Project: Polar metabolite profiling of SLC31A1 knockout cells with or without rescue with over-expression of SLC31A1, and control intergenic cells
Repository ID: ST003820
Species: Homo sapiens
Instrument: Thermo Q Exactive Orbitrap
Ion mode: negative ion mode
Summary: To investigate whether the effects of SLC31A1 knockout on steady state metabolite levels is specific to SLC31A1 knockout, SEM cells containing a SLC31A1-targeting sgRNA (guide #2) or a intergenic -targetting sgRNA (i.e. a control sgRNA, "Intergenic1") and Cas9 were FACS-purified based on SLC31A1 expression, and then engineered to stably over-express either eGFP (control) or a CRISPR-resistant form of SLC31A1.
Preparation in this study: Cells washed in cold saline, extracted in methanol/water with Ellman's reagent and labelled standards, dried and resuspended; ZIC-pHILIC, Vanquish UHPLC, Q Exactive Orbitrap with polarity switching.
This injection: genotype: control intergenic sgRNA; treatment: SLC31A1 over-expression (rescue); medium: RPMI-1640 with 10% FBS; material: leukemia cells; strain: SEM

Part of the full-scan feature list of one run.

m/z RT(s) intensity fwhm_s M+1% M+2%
250.093 587 3.0e5 6 - -
331.093 587 3.0e5 5 - -
197.020 587 2.7e5 6 - -
211.036 587 2.6e5 6 - -
292.067 587 2.6e5 11 - -
245.971 588 1.1e6 22 - -
458.903 588 2.1e6 42 19 48
397.115 588 1.1e6 10 14 -
213.052 588 8.1e5 11 - -
173.009 588 5.3e5 37 - -
153.031 588 4.6e5 13 - -
199.036 588 4.1e5 13 - -
157.123 588 3.7e5 21 - -
232.083 588 2.9e5 6 - -
278.060 588 2.7e5 10 - -
248.041 588 2.6e5 12 - -
146.039 590 2.9e6 11 - -
146.054 590 1.5e6 11 - -
145.998 590 6.2e5 14 - -
169.047 590 5.0e5 11 - -
77.029 590 5.0e5 11 - -
128.030 590 4.7e5 6 - -
146.033 590 4.2e5 6 - -
217.029 590 4.0e5 13 - -
130.040 590 4.0e5 16 - -
204.004 590 3.9e5 8 - -
276.053 590 3.3e5 15 - -
202.072 590 3.0e5 6 - -
278.052 590 2.9e5 11 - -
219.039 590 2.9e5 10 - -
152.012 591 1.9e6 14 - -
147.043 591 1.6e6 13 - -
351.094 591 1.6e6 12 15 -
174.032 591 1.6e6 6 - -
167.035 591 7.8e5 13 - -
288.918 591 7.5e5 37 - -
659.232 591 7.3e5 8 32 5
146.093 591 6.5e5 11 - -
365.125 591 6.4e5 11 - -
184.002 591 5.6e5 14 - -
108.042 591 5.4e5 14 - -
146.036 591 5.3e5 14 - -
394.992 591 4.9e5 5 - -
258.985 591 4.2e5 5 - -
228.051 591 4.0e5 15 - -
394.987 591 3.9e5 5 - -
262.057 591 3.8e5 19 - -
257.091 591 3.5e5 8 - -
349.019 591 3.4e5 8 - -
584.168 591 3.1e5 7 - -
512.178 591 3.1e5 8 - -
156.030 593 2.5e6 13 - -
286.919 593 1.8e6 46 - -
695.245 593 1.6e6 8 24 9
88.040 593 1.5e6 19 - -
112.040 593 1.2e6 14 - -
95.962 593 1.1e6 14 - -
175.038 593 1.1e6 13 - -
548.192 593 7.8e5 9 21 -
534.161 593 5.3e5 7 9 -
123.993 593 4.8e5 10 - -
842.296 593 4.5e5 8 - -
200.069 593 4.2e5 11 - -
118.951 593 3.5e5 18 - -
144.030 593 3.5e5 72 - -
294.179 593 2.7e5 7 - -
122.985 595 3.3e6 14 - -
154.027 595 1.6e6 14 - -
174.033 595 1.6e6 13 - -
220.032 595 1.6e6 12 - -
200.056 595 1.2e6 16 - -
427.125 595 7.2e5 10 29 -
146.036 595 6.6e5 6 - -
277.085 595 6.0e5 8 - -
337.094 595 5.2e5 11 - -
278.046 595 4.9e5 8 - -
228.064 595 4.8e5 10 - -
317.112 595 4.6e5 11 - -
331.056 595 4.5e5 8 - -
681.214 595 4.3e5 11 - -
226.049 595 4.3e5 12 - -
186.026 595 4.2e5 13 - -
878.309 595 4.0e5 8 - -
185.969 595 4.0e5 38 - -
169.031 595 3.5e5 11 - -
401.102 595 3.3e5 8 - -
125.900 595 3.1e5 8 - -
131.035 595 2.9e5 11 - -
226.018 595 2.7e5 5 - -
134.046 596 2.9e6 16 - -
481.040 596 1.1e6 13 54 -
186.041 596 9.8e5 13 - -
578.032 596 6.4e5 3 - -
306.065 596 5.8e5 23 - -
128.031 596 4.9e5 13 - -
381.543 596 4.7e5 11 27 -
159.041 596 4.3e5 8 - -
128.040 596 4.3e5 10 - -
174.088 596 4.2e5 11 - -
159.030 596 3.9e5 19 - -
295.918 596 3.6e5 6 - -
98.974 596 2.8e5 11 - -
234.062 596 2.8e5 5 - -
303.081 596 2.7e5 5 - -
354.057 596 2.7e5 15 - -
216.992 596 2.6e5 6 - -
290.052 598 1.2e6 16 - -
201.052 598 9.4e5 16 - -
687.125 598 7.5e5 12 - -
308.062 598 4.3e5 14 - -
869.186 598 4.0e5 10 - -
190.036 598 3.4e5 18 - -
213.017 598 3.2e5 13 - -
305.080 599 4.1e5 7 6 -
335.043 599 2.6e6 19 12 4
160.025 599 1.4e6 35 - -
162.041 599 4.9e5 14 - -
192.051 599 4.0e5 11 - -
118.051 599 3.0e5 18 - -
686.122 601 2.7e6 11 - -
334.059 601 9.8e5 10 - -
343.091 601 4.8e5 11 - -
273.966 601 4.2e5 12 - -
352.057 601 4.1e5 23 - -
277.057 601 2.6e6 28 8 -
250.057 601 2.4e6 16 9 5
247.046 601 1.8e6 12 8 -
362.054 601 1.4e6 10 15 -
334.047 601 6.3e5 16 - -
371.064 601 6.2e5 29 - -
335.062 601 4.9e5 13 - -
153.990 601 4.5e5 8 - -
334.126 601 4.2e5 11 - -
339.959 601 4.0e5 11 - -
361.058 601 3.7e5 10 - -
220.046 601 3.6e5 6 - -
708.103 601 2.9e5 8 - -
243.028 602 3.1e5 10 - -
790.938 603 3.4e6 6 - -
525.038 603 2.1e6 11 14 13
295.885 603 1.7e6 3 - -
260.993 603 1.3e6 3 - -
300.049 603 1.1e6 10 - -
232.925 603 1.1e6 3 - -
138.986 603 1.1e6 6 - -
276.987 603 9.4e5 3 - -
272.041 603 8.3e5 16 - -
727.046 603 7.3e5 6 - -
503.093 603 6.8e5 12 - -
354.073 603 6.3e5 9 - -
229.976 603 6.1e5 10 - -
202.036 603 6.0e5 16 - -
578.032 603 5.9e5 3 - -
154.996 603 4.9e5 16 - -
261.949 603 4.9e5 3 - -
197.057 603 4.1e5 16 - -
321.985 603 4.1e5 5 - -
346.056 603 4.1e5 16 - -
688.120 603 4.1e5 10 51 -
412.065 603 4.1e5 8 - -
459.066 603 4.0e5 10 - -
175.018 603 3.5e5 6 - -
226.083 603 3.3e5 13 - -
260.071 603 3.3e5 8 - -
267.072 603 3.3e5 10 - -
336.074 603 3.2e5 5 36 -
160.061 603 3.1e5 13 - -
351.037 603 3.1e5 6 - -
156.001 603 2.8e5 25 - -
203.020 603 2.8e5 14 - -
299.880 603 2.7e5 5 - -
153.019 603 2.7e5 14 - -
276.017 603 2.6e5 4 - -
251.024 604 8.6e5 8 39 -
173.009 604 6.1e5 16 - -
371.019 604 5.8e5 8 - -
378.971 604 4.8e5 23 - -
222.034 604 4.3e5 11 - -
245.030 604 3.4e5 16 - -
112.999 604 3.0e5 53 - -
333.047 604 2.8e5 12 - -
602.981 605 7.7e5 8 22 -
675.070 606 1.4e6 8 25 12
503.085 606 9.7e5 11 - -
96.977 606 7.7e5 22 - -
364.070 606 7.3e5 24 - -
503.016 606 5.2e5 12 - -
212.020 606 4.6e5 16 - -
333.023 606 4.6e5 5 - -
126.020 606 4.3e5 51 - -
139.015 606 4.1e5 22 - -
166.054 606 4.1e5 18 - -
278.052 606 2.9e5 15 - -
503.105 606 2.8e5 8 - -
125.002 606 2.8e5 16 - -
363.034 607 2.4e6 9 11 -
343.020 607 2.5e6 7 7 -
326.961 607 6.9e5 8 - -
197.977 607 5.8e5 19 - -
274.057 607 5.1e5 27 - -
